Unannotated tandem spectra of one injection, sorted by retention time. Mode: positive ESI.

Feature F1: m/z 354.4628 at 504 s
126.0657(33); 144.0370(33); 211.1509(90); 251.1438(19); 279.0751(26); 318.1581(18); 324.1747(65); 325.1708(23); 336.1063(100); 337.1151(26)

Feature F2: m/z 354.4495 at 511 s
126.0679(14); 144.0599(18); 211.1448(47); 251.1587(21); 279.1405(18); 281.1279(20); 324.1782(77); 325.1516(13); 336.1573(100); 337.1414(14)

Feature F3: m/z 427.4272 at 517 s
285.1495(100); 286.1312(16); 301.0928(36); 302.1396(36); 382.2326(28); 391.2462(24); 398.2305(11); 408.2473(30); 409.2598(59); 410.2784(24)

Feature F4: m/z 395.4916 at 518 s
209.1342(13); 210.0077(33); 229.1194(12); 269.1322(50); 270.1656(14); 271.1989(18); 325.2232(17); 335.2949(13); 377.2759(100); 378.2311(19)

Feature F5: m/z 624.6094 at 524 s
319.1667(12); 419.2701(56); 420.2478(26); 436.2354(17); 507.2489(100); 508.2979(27); 525.2976(27); 536.2880(37); 537.2732(13); 606.2726(17)

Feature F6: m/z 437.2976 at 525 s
259.1064(18); 263.2094(12); 303.0614(100); 377.2223(13); 404.1784(13); 408.2177(77); 409.3806(21); 417.2547(23); 418.2673(20); 421.1722(11)

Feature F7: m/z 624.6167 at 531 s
299.1412(17); 349.1032(44); 419.2422(100); 459.2450(22); 469.1490(32); 507.2832(80); 508.3340(18); 525.2391(23); 536.2852(30); 607.2969(17)

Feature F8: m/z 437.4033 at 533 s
173.1177(48); 303.0684(79); 341.1433(42); 406.2497(52); 408.2980(100); 410.2934(45); 418.2629(51); 419.1936(82); 420.2331(30); 421.2574(39)

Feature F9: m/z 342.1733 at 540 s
155.0607(20); 186.2261(100); 187.1481(11); 200.1365(73); 201.0801(16); 202.0289(13); 240.1629(13); 258.2383(11); 322.1340(14); 340.3151(51)

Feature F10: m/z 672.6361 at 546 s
319.1520(12); 419.2700(54); 420.2790(14); 421.2219(10); 507.2795(100); 508.3199(28); 584.2697(24); 592.3137(10); 636.3160(10); 654.2400(13)

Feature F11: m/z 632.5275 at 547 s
290.1770(29); 444.2663(37); 462.1884(33); 490.2632(58); 508.2453(59); 526.3036(100); 527.2875(27); 544.2302(67); 614.2320(59); 615.2241(30)

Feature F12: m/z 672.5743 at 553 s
419.2498(54); 420.2280(22); 482.3375(16); 500.3947(17); 507.2702(100); 508.2923(32); 584.2268(20); 625.1447(19); 654.3831(24); 655.3076(21)

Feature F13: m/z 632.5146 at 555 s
462.1870(28); 500.2448(33); 508.2016(28); 511.3083(31); 526.2449(48); 544.2681(57); 595.2385(59); 613.2885(100); 614.3132(84); 615.3071(58)

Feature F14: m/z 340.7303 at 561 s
155.0933(100); 200.1665(30); 266.2407(6); 291.9906(11); 293.2401(6); 303.0845(6); 321.2202(13); 322.2343(23); 323.1419(14); 339.1472(10)

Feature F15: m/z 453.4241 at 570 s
175.0736(100); 187.0575(33); 355.1055(22); 375.2089(18); 391.1701(13); 434.2247(33); 435.1776(18); 435.4427(18); 436.2278(25); 437.2346(21)

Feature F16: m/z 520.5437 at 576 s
184.0317(100); 185.0735(4); 502.3049(73); 503.2766(20); 504.2625(3)

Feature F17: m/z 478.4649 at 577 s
337.2291(100); 338.2872(23); 339.3336(4); 459.3035(3); 460.2028(12); 461.2459(3)

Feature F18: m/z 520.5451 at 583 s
184.0373(100); 185.0549(4); 501.1889(3); 502.2977(74); 503.2635(24); 504.2153(5)

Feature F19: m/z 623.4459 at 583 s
351.1343(13); 369.1797(35); 423.1385(100); 441.2070(12); 477.2067(44); 495.1530(49); 551.1492(66); 569.1523(61); 570.1746(13); 605.3826(16)

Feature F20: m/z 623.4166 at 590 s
349.1079(100); 419.1430(57); 423.2032(31); 469.1182(60); 477.3187(33); 576.1858(30); 593.2880(17); 594.5140(16); 605.3978(19); 606.2087(25)

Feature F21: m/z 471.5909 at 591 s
198.2040(22); 215.1392(36); 216.1244(100); 217.1279(16); 340.2711(13); 435.3886(30); 452.3278(35); 453.3645(76); 454.3389(100); 455.2653(33)

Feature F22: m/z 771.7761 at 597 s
541.2350(4); 567.2307(11); 597.1732(10); 711.3583(26); 712.3787(11); 723.3386(5); 741.3581(100); 742.3182(50); 743.3648(13); 753.3364(9)

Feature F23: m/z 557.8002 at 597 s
415.3815(9); 423.3062(9); 459.3264(7); 503.3875(16); 504.3573(8); 521.4200(100); 522.4161(37); 539.3905(88); 540.4119(38); 541.3436(7)

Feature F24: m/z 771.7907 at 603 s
537.2582(4); 566.2009(5); 567.2152(11); 597.2596(10); 711.3618(22); 712.3599(14); 741.3809(100); 742.3090(47); 743.3501(11); 753.3645(6)

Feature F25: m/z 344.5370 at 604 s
102.1031(59); 120.0868(93); 121.0609(8); 213.0858(5); 240.2323(5); 268.3282(9); 300.2963(100); 301.2813(13); 315.1523(7); 326.1825(6)

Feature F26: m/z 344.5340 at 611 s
102.1290(10); 120.1139(21); 184.2138(39); 185.1493(17); 186.2218(100); 202.2216(12); 273.1445(26); 298.3549(12); 300.2766(11); 342.3533(40)

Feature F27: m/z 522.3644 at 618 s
184.0514(100); 185.0440(4); 417.2562(4); 433.2614(15); 434.2784(4); 504.3177(73); 505.3454(20); 506.3699(3)

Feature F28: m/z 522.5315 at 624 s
184.0319(100); 315.1313(7); 418.4015(5); 433.3507(5); 434.2356(4); 435.2728(5); 503.2335(11); 504.3230(75); 505.3384(32); 506.2802(5)

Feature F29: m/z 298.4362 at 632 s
167.1856(43); 219.1229(66); 227.9909(29); 245.2989(33); 253.0591(31); 263.1725(34); 278.1401(71); 279.2001(100); 280.2327(67); 281.1345(38)

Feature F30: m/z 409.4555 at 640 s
267.1036(10); 283.1813(11); 285.1444(10); 321.1771(11); 363.2579(10); 373.2401(12); 381.2697(100); 382.2859(28); 391.2770(68); 392.2856(18)

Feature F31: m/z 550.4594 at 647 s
236.9545(26); 316.2635(62); 343.1462(37); 354.3245(9); 393.1300(100); 394.1188(19); 395.1486(8); 532.3657(57); 533.3074(15); 534.3679(10)

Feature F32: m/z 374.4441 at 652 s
170.0901(8); 175.1458(20); 177.1919(7); 184.0960(4); 200.0426(8); 205.1635(5); 346.2429(32); 347.2154(7); 356.1768(100); 357.1709(21)

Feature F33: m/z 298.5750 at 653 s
158.2406(100)

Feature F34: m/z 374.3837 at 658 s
170.1133(5); 175.1357(14); 177.1339(6); 200.0257(8); 205.1326(4); 213.1493(3); 346.1872(30); 347.1415(5); 356.1916(100); 357.2024(20)

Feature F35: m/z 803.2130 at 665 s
400.1776(13); 428.1340(11); 430.1400(33); 715.2780(9); 741.2780(20); 770.2950(31); 771.2990(100); 772.2950(36); 773.3009(49); 774.3347(14)

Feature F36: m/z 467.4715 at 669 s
194.0842(13); 406.1932(14); 427.1849(21); 428.1288(55); 429.7448(13); 430.0967(26); 446.0019(16); 449.2756(100); 450.2693(23); 451.2727(36)

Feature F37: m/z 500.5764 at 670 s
236.1353(19); 247.0863(9); 372.1937(4); 373.1514(5); 469.2247(4); 481.3619(19); 482.3391(100); 483.3476(37); 484.3615(13); 485.1013(5)

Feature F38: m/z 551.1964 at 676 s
236.0521(100); 237.0721(11); 238.0872(7); 294.0755(10); 318.3125(39); 356.2973(17); 516.4271(7); 532.3501(10); 534.4246(42); 535.3582(6)

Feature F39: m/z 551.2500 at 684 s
236.0153(100); 237.1066(13); 294.0822(13); 300.2671(13); 318.2937(60); 356.2450(15); 532.2422(19); 533.1654(31); 534.3725(63); 535.4470(12)

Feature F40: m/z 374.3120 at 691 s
170.0794(6); 175.1531(20); 177.1815(5); 200.0381(11); 328.2100(5); 344.1775(6); 346.2074(33); 347.2250(7); 356.2009(100); 357.1556(12)

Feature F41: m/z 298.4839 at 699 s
172.9110(80); 201.1157(41); 227.0527(41); 228.8655(77); 234.2412(50); 242.9904(73); 257.0527(49); 271.2717(71); 279.2732(48); 280.1684(100)

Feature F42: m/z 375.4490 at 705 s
195.0871(13); 209.1131(13); 223.1048(22); 249.1368(100); 250.1142(29); 251.1175(76); 263.0820(16); 277.1312(21); 305.1774(16); 356.1702(43)

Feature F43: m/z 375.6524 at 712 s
175.0972(12); 223.1169(7); 249.1364(44); 250.1478(14); 251.1033(31); 263.1124(8); 305.2039(8); 346.1728(26); 356.1791(100); 357.2117(23)

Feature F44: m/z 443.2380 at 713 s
283.1404(9); 301.1326(5); 311.2550(5); 315.1400(13); 379.2158(6); 407.2967(16); 423.2742(51); 424.2642(22); 425.2941(100); 426.2872(33)

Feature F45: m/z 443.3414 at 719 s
324.2298(11); 342.2786(16); 383.3630(9); 396.3124(9); 397.2873(18); 407.2940(29); 423.2983(59); 424.3051(35); 425.2493(100); 426.2463(42)

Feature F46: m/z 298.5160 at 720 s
169.0530(59); 207.1469(52); 211.9595(71); 217.0481(61); 219.1470(72); 268.3361(50); 278.3040(65); 279.1817(100); 279.3318(82); 280.0979(92)

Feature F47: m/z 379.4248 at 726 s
145.0473(50); 171.0770(17); 185.1867(17); 199.0887(30); 239.1471(23); 253.1317(89); 255.1519(19); 283.1857(19); 295.2067(58); 309.2324(100)

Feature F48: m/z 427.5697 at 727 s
267.1822(10); 283.0828(13); 285.1674(14); 311.0622(7); 311.2166(6); 339.1918(14); 381.2778(23); 391.2684(25); 409.2576(100); 410.2951(23)

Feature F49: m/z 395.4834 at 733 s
251.1354(29); 269.1539(37); 271.1556(20); 293.1816(49); 307.1852(19); 311.1810(100); 312.2299(19); 325.2332(14); 377.2749(100); 378.2869(27)

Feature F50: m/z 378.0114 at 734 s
142.1070(12); 155.1023(15); 157.0548(50); 159.1149(75); 171.1175(100); 185.0563(14); 197.0768(40); 251.0999(26); 253.1383(36); 293.1421(21)

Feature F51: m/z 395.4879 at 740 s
251.1036(31); 253.1764(10); 269.1894(29); 293.1168(27); 307.2166(20); 311.1784(100); 312.1400(12); 325.2255(18); 377.2437(77); 378.2271(18)

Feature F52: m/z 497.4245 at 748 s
283.1861(17); 381.1790(20); 396.3789(17); 439.2260(28); 439.4143(20); 479.1976(100); 479.4386(20); 480.1426(18); 480.4785(31); 481.2970(22)

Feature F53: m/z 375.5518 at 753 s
157.1308(14); 195.1023(17); 223.1075(20); 225.1556(15); 249.1084(100); 250.1104(34); 251.1585(30); 346.1880(20); 356.1815(43); 357.2125(16)

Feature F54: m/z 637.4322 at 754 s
294.0016(59); 301.1268(54); 335.1918(34); 357.1301(97); 359.2073(100); 581.2310(53); 606.4357(44); 618.3072(40); 619.2321(51); 621.2614(32)

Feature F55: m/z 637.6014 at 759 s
301.1416(39); 337.2182(34); 357.2190(82); 358.2728(24); 359.1716(100); 360.2675(27); 618.2300(33); 619.1771(21); 620.1808(28); 621.3449(24)

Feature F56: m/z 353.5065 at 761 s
101.9589(47); 222.9617(38); 226.0322(51); 263.3042(40); 306.2414(40); 312.1670(39); 324.3031(65); 334.1614(74); 335.3103(100); 343.1585(39)

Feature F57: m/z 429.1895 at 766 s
241.1745(19); 285.1999(22); 287.1270(37); 303.1473(11); 365.2615(11); 383.2932(37); 393.2600(22); 409.3038(19); 411.3068(100); 412.2986(22)

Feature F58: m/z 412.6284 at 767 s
251.1522(8); 269.0938(17); 285.0382(8); 287.0919(14); 365.2606(13); 375.3253(11); 383.2339(7); 393.2720(100); 394.2878(35); 395.3179(49)

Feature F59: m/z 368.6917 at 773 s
193.1474(100); 207.0843(30); 284.1470(19); 289.0527(38); 296.3343(39); 327.1784(26); 344.1779(24); 349.1707(62); 350.3652(20); 351.3031(88)

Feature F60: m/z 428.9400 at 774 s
267.2320(2); 285.0873(3); 287.1075(3); 303.0838(2); 311.3030(4); 381.3111(4); 391.1751(4); 409.2700(100); 410.2615(35); 411.2755(10)

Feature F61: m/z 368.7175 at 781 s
211.1156(39); 236.1469(40); 237.0853(69); 291.1494(34); 307.2319(39); 327.1406(39); 340.1163(32); 345.2413(34); 348.0146(100); 349.3958(63)

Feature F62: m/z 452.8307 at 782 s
172.1503(7); 295.1270(8); 309.1394(30); 310.3207(12); 312.3522(100); 313.3525(24); 325.1570(16); 411.1876(20); 413.1902(20); 431.9546(8)

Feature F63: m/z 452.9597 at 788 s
309.1542(22); 310.3079(23); 312.3322(100); 325.1454(28); 409.2351(20); 410.1849(10); 411.1649(34); 413.1862(20); 435.1834(12); 436.2756(10)

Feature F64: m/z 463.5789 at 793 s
141.0531(5); 343.9146(4); 355.1530(100); 356.2020(22); 403.2627(4); 419.2926(5); 444.2668(7); 445.2598(7); 447.2934(11); 449.2717(4)

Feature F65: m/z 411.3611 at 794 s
173.0698(6); 175.0213(5); 189.1742(4); 191.0682(14); 192.1051(5); 213.0853(5); 269.1113(5); 323.1614(8); 393.2639(100); 394.3094(26)

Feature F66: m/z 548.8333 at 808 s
280.2214(13); 292.2538(16); 294.2999(100); 295.3398(19); 298.2565(9); 300.2630(12); 419.2275(7); 530.5278(17); 531.4139(7); 532.4141(8)

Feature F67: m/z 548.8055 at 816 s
264.2273(10); 294.2244(100); 295.2033(8); 298.2397(14); 419.2981(10); 433.2387(10); 529.3713(10); 530.3689(14); 531.4250(7); 532.3306(9)

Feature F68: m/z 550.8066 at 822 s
282.2383(5); 294.2517(100); 295.3008(19); 300.2380(18); 532.5049(8); 533.5800(3)

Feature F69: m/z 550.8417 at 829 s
282.2703(9); 294.2700(100); 295.2902(19); 296.2743(47); 297.2258(9); 298.2850(6); 300.2465(23); 507.3021(5); 532.4923(13); 533.5004(5)

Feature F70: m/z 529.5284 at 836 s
271.2229(41); 361.4007(100); 483.1433(49); 484.1791(32); 485.1029(31); 487.2304(33); 510.1588(37); 511.2532(59); 512.3066(30); 513.3383(75)

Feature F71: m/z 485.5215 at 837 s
255.1082(47); 313.2598(30); 330.0036(34); 356.2572(38); 429.1751(34); 438.2001(33); 439.2943(29); 441.1142(45); 466.3031(100); 468.4064(36)

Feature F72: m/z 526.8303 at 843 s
270.2849(100); 271.2520(16); 282.1768(6); 300.2455(14); 301.2266(3); 508.5330(6)

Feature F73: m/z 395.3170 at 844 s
227.1512(53); 251.1618(20); 267.1630(29); 268.1653(26); 269.1697(31); 307.2072(22); 311.2076(39); 375.2475(100); 376.2182(53); 377.3117(73)

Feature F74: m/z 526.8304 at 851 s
265.1937(5); 270.2703(100); 271.2380(11); 300.2482(22); 301.3746(3); 484.0615(3); 508.3664(7); 508.5366(3); 509.3465(8); 510.3941(4)

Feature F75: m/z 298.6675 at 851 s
135.0205(11); 158.1155(51); 163.1155(34); 180.1144(23); 184.9577(8); 238.0219(100); 254.0616(18); 255.0530(24); 278.9601(15); 281.0530(24)

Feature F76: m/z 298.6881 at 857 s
150.8403(82); 158.1779(36); 195.1152(51); 210.9596(100); 240.2098(39); 248.1781(57); 253.1784(72); 268.1783(96); 280.3022(39); 281.1473(68)

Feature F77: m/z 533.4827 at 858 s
195.0652(100); 251.0093(77); 339.2802(50); 372.1957(20); 431.3628(22); 465.2797(21); 515.3950(20); 516.4214(24); 531.2792(84); 531.5472(25)

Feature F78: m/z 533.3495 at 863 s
195.0377(8); 255.1537(8); 391.1729(8); 431.3956(14); 473.3104(9); 489.2095(20); 514.3480(11); 515.2498(12); 516.3583(14); 531.2911(100)

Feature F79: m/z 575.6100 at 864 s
405.2471(27); 447.2781(62); 556.4187(50); 557.4038(37); 558.4191(24); 559.4043(19); 565.2982(21); 565.7775(21); 571.3650(33); 573.3758(100)

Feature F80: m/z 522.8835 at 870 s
209.0040(6); 268.2842(8); 270.3148(89); 271.3058(18); 296.2791(9); 298.3542(100); 475.2285(8); 481.1781(5); 505.2583(6); 506.3467(6)

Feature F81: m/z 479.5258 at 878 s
168.0667(7); 197.0864(61); 215.0590(14); 323.0865(17); 337.0679(11); 353.1577(100); 354.1765(13); 433.2853(9); 460.2812(10); 462.3041(9)

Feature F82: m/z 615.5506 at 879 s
195.0695(18); 335.1866(100); 336.1776(34); 415.1950(8); 421.3047(8); 557.4072(48); 558.3838(13); 579.3462(8); 596.3877(8); 597.2494(6)

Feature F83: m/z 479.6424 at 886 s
197.1125(100); 353.1504(29); 395.2995(23); 421.2543(25); 433.2914(27); 435.2238(21); 451.2252(28); 460.2706(23); 462.0331(26); 463.2384(54)

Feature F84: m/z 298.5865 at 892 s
123.1147(28); 146.8963(18); 180.1782(56); 197.8968(52); 228.9263(36); 270.0931(99); 270.2755(49); 278.1468(34); 280.1163(70); 283.0529(100)

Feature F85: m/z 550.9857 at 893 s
294.2287(4); 298.3136(100); 298.9191(5); 299.3491(27); 343.1631(4); 465.1552(4); 487.3528(5); 506.2722(5); 532.3781(4); 535.3818(19)

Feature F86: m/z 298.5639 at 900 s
113.0843(77); 151.1712(50); 226.8342(52); 245.0662(81); 252.1778(54); 255.8961(47); 256.2742(51); 270.1786(44); 280.7719(100); 281.1804(91)

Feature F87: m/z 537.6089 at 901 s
195.0555(5); 197.0781(15); 213.0508(11); 255.0937(100); 256.1613(13); 441.1485(4); 475.3668(3); 479.4686(5); 491.2316(4); 497.2221(17)

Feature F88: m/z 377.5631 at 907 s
157.0768(76); 159.0960(83); 160.0443(18); 171.0585(100); 172.0809(17); 185.1077(24); 197.1296(44); 199.1579(16); 251.1149(18); 253.0484(34)

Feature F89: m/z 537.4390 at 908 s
197.0348(12); 212.9797(13); 227.0697(11); 255.0821(100); 256.1659(11); 257.0752(18); 367.1486(12); 401.2842(19); 479.1830(13); 519.2229(13)

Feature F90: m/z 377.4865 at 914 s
110.1040(81); 157.0881(34); 159.1617(32); 171.0875(45); 197.1090(30); 251.1465(84); 253.1379(50); 293.1555(100); 294.1577(22); 307.2102(29)

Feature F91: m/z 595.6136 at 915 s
213.2191(2); 243.1645(2); 255.1043(20); 256.0864(5); 271.1138(17); 272.0956(3); 313.1465(100); 314.1469(19); 577.4098(3)

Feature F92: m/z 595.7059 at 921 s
213.0160(2); 255.1324(33); 256.0482(3); 271.1134(19); 313.1534(100); 314.1433(8); 315.1957(3); 471.2817(4); 509.2150(3); 577.1335(3)

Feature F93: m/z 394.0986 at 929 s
134.0641(24); 199.1106(13); 211.1070(10); 267.1722(23); 268.1409(100); 269.1386(42); 309.1659(7); 322.2429(10); 323.1611(7); 335.2379(14)

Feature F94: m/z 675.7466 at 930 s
263.0236(26); 323.3246(22); 335.2160(17); 391.2000(13); 419.1769(89); 420.1883(16); 541.2496(100); 541.3903(25); 542.3262(35); 665.3280(12)

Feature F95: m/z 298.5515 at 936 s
109.1452(25); 138.1470(100); 207.1731(10); 251.1734(9); 254.2893(56); 279.3033(43)

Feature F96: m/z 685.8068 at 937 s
371.2303(92); 612.4559(100); 615.4962(77); 640.3629(69); 644.2536(67); 667.2130(83); 679.4644(60); 681.3431(68); 681.5442(73); 683.3967(77)

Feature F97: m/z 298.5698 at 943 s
112.1472(13); 158.1147(17); 180.2097(23); 186.1156(60); 214.9908(100); 250.7386(18); 252.8558(2); 253.1468(72); 280.1769(9)

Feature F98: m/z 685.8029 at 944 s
371.2540(32); 387.1830(31); 429.3122(100); 430.2494(25); 515.3073(44); 611.3347(40); 612.3005(27); 649.3968(34); 681.4446(26); 683.4005(70)

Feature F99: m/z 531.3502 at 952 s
321.0764(39); 349.1085(100); 451.2243(39); 473.3018(59); 475.2133(43); 490.4079(38); 511.4739(99); 512.3976(66); 513.2486(53); 529.3617(85)

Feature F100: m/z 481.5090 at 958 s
325.1723(13); 326.1479(2); 355.2104(100); 356.1846(19); 453.2960(5)

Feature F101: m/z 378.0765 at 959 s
157.0703(59); 159.0798(93); 171.1009(60); 197.1810(42); 251.1392(42); 253.1075(77); 293.2153(100); 295.2516(43); 307.1882(46); 309.1976(45)

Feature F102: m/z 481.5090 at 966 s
283.1246(10); 325.1982(17); 326.1798(4); 355.2000(100); 356.1996(27); 435.2722(5); 453.2891(3); 461.3422(3); 463.2490(3); 465.2729(10)

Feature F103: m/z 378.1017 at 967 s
157.0670(80); 159.0912(82); 171.1043(100); 185.1384(32); 195.0283(29); 197.0904(45); 251.1545(69); 253.1550(55); 293.1146(68); 307.1732(31)

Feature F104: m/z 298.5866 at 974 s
143.1157(38); 151.1158(29); 226.1562(2); 252.9596(33); 268.1462(81); 270.1780(61); 282.2717(100)

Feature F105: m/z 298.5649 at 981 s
111.0803(27); 143.1468(100); 170.9889(23); 185.0488(5); 239.0237(32); 250.7910(4); 263.0210(17); 268.2433(43); 279.0845(46)

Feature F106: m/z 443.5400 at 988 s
261.0757(100); 301.2095(35); 311.2739(40); 367.2335(40); 385.1650(55); 399.1466(87); 424.1969(44); 425.3157(39); 427.2118(67); 441.3628(47)

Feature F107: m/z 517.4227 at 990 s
273.1145(19); 349.1017(55); 457.3530(31); 459.2708(44); 471.1731(24); 473.2750(39); 499.2824(47); 500.4392(28); 501.4070(23); 515.3602(100)

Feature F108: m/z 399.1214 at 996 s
198.9846(39); 217.0201(29); 239.0730(25); 296.2022(36); 299.1205(84); 311.2574(65); 341.1939(38); 379.2927(100); 380.2097(28); 381.1285(35)

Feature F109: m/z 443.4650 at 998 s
229.1739(19); 261.0811(32); 311.3362(21); 315.1461(21); 383.3470(18); 385.3280(39); 399.1745(32); 415.1327(17); 424.3966(25); 425.3131(100)

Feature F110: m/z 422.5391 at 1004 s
134.1223(22); 148.0820(10); 296.1514(4); 322.2044(10); 336.2469(100); 337.2229(28); 338.2612(4); 350.2603(9); 351.2237(5); 377.2873(7)

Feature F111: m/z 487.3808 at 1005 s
264.1057(50); 305.2409(100); 407.3153(70); 426.4099(45); 429.3244(75); 442.2366(39); 443.3843(49); 468.1812(39); 469.1944(50); 471.2559(44)

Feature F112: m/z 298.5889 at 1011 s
247.1780(100); 254.0217(32); 254.2796(25); 262.0214(32); 264.1154(41); 268.1136(22)

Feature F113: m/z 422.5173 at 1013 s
134.0989(9); 148.0653(10); 321.0987(3); 322.2366(8); 336.2527(100); 337.2758(30); 338.2537(7); 350.2552(12); 351.2582(8); 377.2866(5)

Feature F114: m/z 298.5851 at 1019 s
195.0845(36); 202.9271(21); 237.2366(9); 253.0531(67); 254.1158(74); 268.2401(26); 270.2092(34); 271.0844(100); 296.0493(6)

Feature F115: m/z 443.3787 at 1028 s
261.1094(100); 271.1224(29); 311.3231(24); 385.1493(50); 397.1711(30); 399.1508(48); 423.2808(46); 424.4319(26); 425.3088(31); 441.3651(35)

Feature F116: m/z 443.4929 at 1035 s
261.0717(79); 271.0969(38); 309.2537(38); 311.2227(50); 323.2384(39); 357.1604(41); 385.3406(80); 386.3122(37); 399.1499(68); 425.2818(100)

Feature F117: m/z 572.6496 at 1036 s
280.2135(15); 371.2257(21); 372.0609(17); 455.3039(22); 527.2869(19); 541.3368(32); 553.4101(16); 554.4103(100); 555.4193(39); 556.3219(16)

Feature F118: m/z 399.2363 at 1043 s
199.0267(34); 217.1062(34); 296.1840(43); 299.0896(100); 311.2836(50); 331.1293(22); 341.3043(46); 353.2655(20); 381.1632(24); 382.4712(23)

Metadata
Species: Fungi
Mass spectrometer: amaZon X
Preparation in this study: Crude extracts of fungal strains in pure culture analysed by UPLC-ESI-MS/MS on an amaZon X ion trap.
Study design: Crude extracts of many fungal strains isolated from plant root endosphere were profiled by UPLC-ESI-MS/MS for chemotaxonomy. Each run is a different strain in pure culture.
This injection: setting: root endosphere isolate; method: UPLC-ESI-MS/MS, amaZon X; material: crude extract of pure fungal culture
Project: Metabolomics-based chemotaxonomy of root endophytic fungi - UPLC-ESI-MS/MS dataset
